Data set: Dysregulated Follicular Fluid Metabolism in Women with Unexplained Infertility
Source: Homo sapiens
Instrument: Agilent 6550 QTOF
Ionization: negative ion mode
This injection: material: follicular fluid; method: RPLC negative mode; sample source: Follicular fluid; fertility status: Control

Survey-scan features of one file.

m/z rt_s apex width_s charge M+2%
236.890 1361 3.9e2 9 - -
158.948 1362 5.0e2 11 - -
248.917 1362 4.8e2 17 - -
270.976 1362 3.7e2 16 - -
258.811 1363 5.6e2 6 - -
256.949 1363 5.3e2 25 - -
258.759 1363 5.2e2 36 - -
276.987 1363 4.9e2 11 - -
234.922 1365 1.2e3 20 - -
180.969 1365 9.7e2 14 - -
332.912 1366 3.8e2 4 - -
232.927 1367 8.3e2 6 - -
260.923 1367 3.9e2 11 - -
168.985 1368 4.5e2 12 - -
181.892 1368 4.5e2 14 - -
265.840 1368 4.4e2 13 - -
220.837 1369 8.2e2 12 - -
146.977 1369 4.2e2 12 - -
242.981 1370 8.3e2 9 - -
180.981 1370 7.5e2 12 - -
263.845 1370 4.5e2 10 - -
214.849 1370 4.1e2 11 - -
228.954 1372 5.8e2 8 - -
282.975 1374 3.6e2 9 - -
